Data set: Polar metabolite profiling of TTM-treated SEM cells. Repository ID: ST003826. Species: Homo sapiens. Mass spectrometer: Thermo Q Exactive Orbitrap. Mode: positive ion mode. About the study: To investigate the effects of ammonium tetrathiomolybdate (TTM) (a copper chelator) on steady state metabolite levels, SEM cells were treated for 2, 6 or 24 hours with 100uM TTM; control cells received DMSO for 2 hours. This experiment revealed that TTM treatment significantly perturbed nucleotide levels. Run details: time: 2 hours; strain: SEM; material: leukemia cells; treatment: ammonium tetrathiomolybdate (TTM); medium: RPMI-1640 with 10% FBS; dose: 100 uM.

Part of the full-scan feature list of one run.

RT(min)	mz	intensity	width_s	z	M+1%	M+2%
1.44	758.223	4.7e5	16	1	58	-
1.44	256.851	4.6e5	13	-	-	-
1.44	728.523	4.4e5	16	1	42	-
1.44	819.609	4.3e5	14	-	-	-
1.44	630.555	4.2e5	16	-	-	-
1.44	449.338	3.9e5	13	-	-	-
1.44	86.952	3.8e5	10	-	-	-
1.44	883.608	3.7e5	23	-	-	-
1.44	545.396	3.6e5	12	-	-	-
1.44	92.509	3.3e5	13	-	-	-
1.44	89.841	3.2e5	17	-	-	-
1.44	89.618	3.1e5	15	-	-	-
1.44	741.528	3.1e5	14	-	-	-
1.44	785.654	3.1e5	30	-	-	-
1.44	707.596	3.0e5	23	-	-	-
1.44	89.954	3.0e5	13	-	-	-
1.44	87.174	3.0e5	20	-	-	-
1.44	92.733	2.9e5	16	-	-	-
1.44	778.234	2.7e5	7	-	-	-
1.44	825.621	2.6e5	8	-	-	-
1.44	87.287	2.6e5	12	-	-	-
1.44	92.507	2.4e5	13	-	-	-
1.44	82.951	2.4e5	14	-	-	-
1.44	781.594	2.3e5	17	-	-	-
1.44	79.841	2.2e5	14	-	-	-
1.44	84.732	2.2e5	16	-	-	-
1.44	78.504	2.1e5	11	-	-	-
1.44	394.353	2.1e5	14	-	-	-
1.44	82.951	1.9e5	6	-	-	-
1.44	82.727	1.8e5	15	-	-	-
1.46	84.619	8.6e5	24	-	-	-
1.46	678.508	8.2e5	20	1	46	-
1.46	84.284	8.1e5	20	-	-	-
1.46	690.543	7.8e5	21	-	-	-
1.46	702.567	7.3e5	15	-	-	-
1.46	634.453	6.1e5	15	1	50	-
1.46	577.386	6.0e5	11	1	41	-
1.46	778.539	5.7e5	14	1	65	-
1.46	728.559	5.7e5	33	-	-	-
1.46	546.401	5.6e5	18	-	-	-
1.46	789.548	5.3e5	14	-	-	-
1.46	828.554	4.3e5	15	-	-	-
1.46	822.602	4.2e5	16	1	52	-
1.46	78.286	3.6e5	20	-	-	-
1.46	87.734	3.4e5	35	-	-	-
1.46	87.621	3.3e5	21	-	-	-
1.46	853.557	3.1e5	8	-	-	-
1.46	223.064	3.1e5	17	-	-	-
1.46	512.417	3.0e5	14	-	-	-
1.46	436.320	2.8e5	21	-	-	-
1.46	761.517	2.7e5	16	-	-	-
1.46	90.290	2.7e5	22	-	-	-
1.46	700.528	2.6e5	20	-	-	-
1.46	714.545	2.5e5	9	-	-	-
1.46	775.547	2.5e5	12	-	-	-
1.46	803.636	2.3e5	6	-	-	-
1.46	688.524	2.3e5	9	-	-	-
1.46	81.170	2.2e5	10	-	-	-
1.46	84.730	2.0e5	8	-	-	-
1.46	90.514	1.9e5	11	-	-	-
1.48	716.524	9.1e5	16	1	53	-
1.48	561.391	6.7e5	16	1	50	-
1.48	429.290	6.3e5	9	-	-	-
1.48	842.666	5.6e5	26	-	-	-
1.48	787.667	4.9e5	37	-	-	-
1.48	866.637	4.6e5	13	-	-	-
1.48	690.508	4.6e5	13	-	-	-
1.48	81.504	4.3e5	23	-	-	-
1.48	502.375	4.3e5	15	-	-	-
1.48	125.000	4.1e5	22	-	-	-
1.48	692.523	3.6e5	17	-	-	-
1.48	115.076	3.4e5	23	-	-	-
1.48	676.455	3.3e5	18	-	-	-
1.48	782.605	3.3e5	13	-	-	-
1.48	823.641	3.0e5	24	-	-	-
1.48	468.390	2.6e5	35	-	-	-
1.48	824.653	2.6e5	23	-	-	-
1.48	526.432	2.6e5	13	-	-	-
1.48	90.065	2.6e5	25	-	-	-
1.48	519.333	2.4e5	8	-	-	-
1.48	89.952	2.2e5	13	-	-	-
1.48	79.840	2.1e5	14	-	-	-
1.48	738.544	2.1e5	14	-	-	-
1.48	90.513	1.9e5	10	-	-	-
1.50	819.643	8.5e5	25	-	-	-
1.50	87.510	8.5e5	23	-	-	-
1.50	388.213	5.1e5	21	-	-	-
1.50	87.622	4.7e5	25	-	-	-
1.50	664.529	3.8e5	20	-	-	-
1.50	443.306	3.6e5	14	-	-	-
1.50	84.395	3.4e5	21	-	-	-
1.50	650.441	3.2e5	9	-	-	-
1.50	207.175	3.0e5	17	-	-	-
1.50	606.555	2.8e5	24	-	-	-
1.50	90.178	2.6e5	16	-	-	-
1.50	458.348	2.6e5	11	-	-	-
1.50	556.443	2.6e5	30	-	-	-
1.50	733.595	2.1e5	11	-	-	-
1.52	771.610	9.6e5	21	-	-	-
1.52	730.575	8.8e5	61	1	54	-
1.52	78.175	8.0e5	24	-	-	-
1.52	755.578	7.6e5	55	-	-	-
1.52	343.155	7.2e5	18	-	-	-
1.52	689.559	6.4e5	23	-	-	-
1.52	78.173	5.3e5	29	-	-	-
1.52	472.341	4.7e5	10	-	-	-
1.52	818.605	4.6e5	14	-	-	-
1.52	780.589	4.6e5	16	-	-	-
1.52	824.618	4.3e5	20	-	-	-
1.52	815.695	4.3e5	61	-	-	-
1.52	691.547	3.8e5	21	-	-	-
1.52	446.994	3.5e5	10	-	-	-
1.52	693.563	3.5e5	18	-	-	-
1.52	764.559	3.3e5	13	-	-	-
1.52	424.364	3.3e5	28	-	-	-
1.52	473.266	3.2e5	32	-	-	-
1.52	413.231	3.1e5	18	-	-	-
1.52	338.342	2.7e5	26	-	-	-
1.52	740.559	2.3e5	16	-	-	-
1.53	846.668	8.9e5	60	1	41	-
1.53	767.578	7.8e5	16	-	-	-
1.53	352.161	6.6e5	15	-	-	-
1.53	471.284	6.5e5	17	-	-	-
1.53	333.153	6.2e5	17	-	-	-
1.53	822.637	5.7e5	17	-	-	-
1.53	411.286	5.3e5	13	-	-	-
1.53	105.034	5.1e5	20	-	-	-
1.53	502.042	5.1e5	31	-	-	-
1.53	415.275	4.0e5	13	-	-	-
1.53	817.652	3.8e5	24	-	-	-
1.53	868.652	3.8e5	20	-	-	-
1.53	470.070	3.7e5	20	-	-	-
1.53	360.208	3.5e5	14	-	-	-
1.53	380.338	3.3e5	24	-	-	-
1.53	179.107	3.1e5	25	-	-	-
1.53	82.956	2.7e5	10	-	-	-
1.53	389.112	2.2e5	10	-	-	-
1.55	401.208	4.5e5	18	-	-	-
1.55	380.192	3.4e5	17	-	-	-
1.55	466.176	2.6e5	13	-	-	-
1.55	608.392	2.4e5	15	-	-	-
1.57	118.065	9.6e5	24	-	-	-
1.57	343.188	9.6e5	16	1	20	45
1.57	253.180	8.6e5	17	-	-	-
1.57	361.185	7.5e5	24	-	-	-
1.57	530.289	4.7e5	24	-	-	-
1.57	480.310	3.3e5	24	-	-	-
1.57	164.079	3.0e5	16	-	-	-
1.57	177.089	2.8e5	20	-	-	-
1.57	550.352	2.3e5	11	-	-	-
1.57	235.170	2.1e5	13	-	-	-
1.59	153.091	3.7e5	28	-	-	-
1.59	211.181	3.7e5	109	-	-	-
1.59	445.247	3.4e5	16	-	-	-
1.59	384.296	3.1e5	22	-	-	-
1.59	542.122	3.1e5	29	-	-	-
1.59	293.196	2.9e5	28	-	-	-
1.59	377.215	2.4e5	13	-	-	-
1.59	840.572	2.3e5	8	-	-	-
1.59	82.956	1.9e5	9	-	-	-
1.61	369.239	4.5e5	15	-	-	-
1.61	253.144	3.9e5	17	-	-	-
1.61	570.357	2.2e5	16	-	-	-
1.61	143.107	1.8e5	11	-	-	-
1.63	391.231	9.3e5	16	-	-	-
1.63	401.242	6.6e5	16	-	-	-
1.63	283.152	5.3e5	17	-	-	-
1.63	356.244	5.0e5	15	-	-	-
1.63	243.183	4.9e5	20	-	-	-
1.63	327.228	3.8e5	17	-	-	-
1.63	756.587	3.5e5	32	-	-	-
1.63	568.341	3.5e5	22	-	-	-
1.63	484.068	3.3e5	31	-	-	-
1.63	802.632	3.2e5	24	-	-	-
1.63	197.118	2.8e5	22	-	-	-
1.63	109.101	2.6e5	76	-	-	-
1.63	144.175	2.5e5	110	-	-	-
1.63	125.096	2.3e5	31	-	-	-
1.65	309.227	1.0e6	35	-	-	-
1.65	373.176	8.9e5	17	-	-	-
1.65	195.102	6.6e5	14	-	-	-
1.65	237.149	6.3e5	20	-	-	-
1.65	205.159	5.7e5	16	-	-	-
1.65	482.325	3.6e5	22	-	-	-
1.65	286.202	3.5e5	25	-	-	-
1.65	497.345	3.4e5	23	-	-	-
1.65	494.326	3.1e5	27	-	-	-
1.65	209.154	3.1e5	32	-	-	-
1.65	123.081	2.7e5	53	-	-	-
1.65	229.199	2.6e5	43	-	-	-
1.65	314.233	2.3e5	16	-	-	-
1.65	183.138	2.1e5	15	-	-	-
1.67	266.175	6.7e5	22	-	-	-
1.67	239.128	6.4e5	22	-	-	-
1.67	181.123	5.1e5	20	-	-	-
1.67	502.294	4.2e5	23	-	-	-
1.67	732.583	3.5e5	18	-	-	-
1.67	810.680	3.5e5	45	-	-	-
1.67	181.086	2.8e5	15	-	-	-
1.67	286.249	2.5e5	69	-	-	-
